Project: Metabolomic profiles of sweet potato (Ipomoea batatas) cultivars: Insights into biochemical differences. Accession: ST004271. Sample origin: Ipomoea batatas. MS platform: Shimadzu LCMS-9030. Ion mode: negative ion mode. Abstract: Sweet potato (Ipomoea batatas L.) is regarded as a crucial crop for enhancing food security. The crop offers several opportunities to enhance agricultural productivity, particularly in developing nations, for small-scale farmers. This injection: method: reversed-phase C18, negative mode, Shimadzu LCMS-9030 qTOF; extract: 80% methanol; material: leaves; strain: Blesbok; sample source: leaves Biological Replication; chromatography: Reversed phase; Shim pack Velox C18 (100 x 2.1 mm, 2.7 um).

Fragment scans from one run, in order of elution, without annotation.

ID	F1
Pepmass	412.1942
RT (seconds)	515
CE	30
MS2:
283.270 <100>

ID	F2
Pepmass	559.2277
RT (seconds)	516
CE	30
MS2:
255.232 <100>;
423.249 <41>

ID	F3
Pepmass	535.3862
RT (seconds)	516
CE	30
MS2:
489.380 <100>

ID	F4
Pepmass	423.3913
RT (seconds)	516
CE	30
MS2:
110.985 <3>;
167.011 <5>;
255.233 <100>

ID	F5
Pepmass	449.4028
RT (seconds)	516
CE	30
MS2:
281.249 <100>;
281.349 <3>

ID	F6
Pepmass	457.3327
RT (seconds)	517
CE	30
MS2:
145.029 <23>;
163.039 <10>;
313.256 <17>;
385.315 <100>;
457.335 <61>

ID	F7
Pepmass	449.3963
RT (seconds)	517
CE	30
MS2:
281.249 <100>;
281.353 <6>

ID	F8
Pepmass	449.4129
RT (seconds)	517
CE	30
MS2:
281.249 <100>;
281.346 <3>

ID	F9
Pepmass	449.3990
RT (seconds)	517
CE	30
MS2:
281.249 <100>;
281.351 <5>

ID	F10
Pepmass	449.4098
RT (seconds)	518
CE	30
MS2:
281.249 <100>

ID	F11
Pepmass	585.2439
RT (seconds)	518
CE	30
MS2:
281.248 <100>;
449.265 <18>

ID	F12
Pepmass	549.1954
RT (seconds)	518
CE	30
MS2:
193.910 <100>

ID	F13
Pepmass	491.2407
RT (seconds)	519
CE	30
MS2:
167.011 <6>;
255.233 <100>;
423.253 <4>

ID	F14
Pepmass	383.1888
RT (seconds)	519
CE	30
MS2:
100.934 <17>;
116.929 <100>

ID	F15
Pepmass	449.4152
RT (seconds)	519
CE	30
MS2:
185.022 <2>;
281.249 <100>;
281.350 <3>

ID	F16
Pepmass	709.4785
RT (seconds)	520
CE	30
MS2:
279.233 <100>

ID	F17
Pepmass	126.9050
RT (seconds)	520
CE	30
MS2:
126.904 <100>

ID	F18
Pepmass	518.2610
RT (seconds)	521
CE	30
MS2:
281.250 <29>;
282.251 <100>;
282.665 <7>

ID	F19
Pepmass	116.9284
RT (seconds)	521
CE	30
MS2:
100.927 <100>

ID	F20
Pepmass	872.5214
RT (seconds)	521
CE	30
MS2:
100.933 <67>;
130.944 <100>

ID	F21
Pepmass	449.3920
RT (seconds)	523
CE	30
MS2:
281.249 <100>;
281.350 <3>

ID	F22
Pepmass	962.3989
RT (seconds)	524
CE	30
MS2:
767.248 <100>

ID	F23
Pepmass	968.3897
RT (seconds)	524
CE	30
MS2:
527.568 <100>

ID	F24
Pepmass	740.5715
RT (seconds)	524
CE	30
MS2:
119.034 <54>;
560.505 <100>;
740.575 <79>

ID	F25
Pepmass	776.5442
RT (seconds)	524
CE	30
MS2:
740.571 <100>;
776.540 <20>

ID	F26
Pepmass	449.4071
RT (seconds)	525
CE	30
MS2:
281.249 <100>;
281.350 <3>

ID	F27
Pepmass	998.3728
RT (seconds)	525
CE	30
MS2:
826.751 <100>

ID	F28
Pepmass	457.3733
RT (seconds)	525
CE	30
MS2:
313.256 <26>;
367.306 <15>;
385.315 <100>;
457.375 <43>

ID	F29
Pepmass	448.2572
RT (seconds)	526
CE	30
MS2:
280.237 <100>

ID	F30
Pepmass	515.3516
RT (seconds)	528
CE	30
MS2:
191.054 <14>;
279.236 <11>;
311.099 <4>;
347.259 <38>;
353.246 <21>;
515.354 <100>
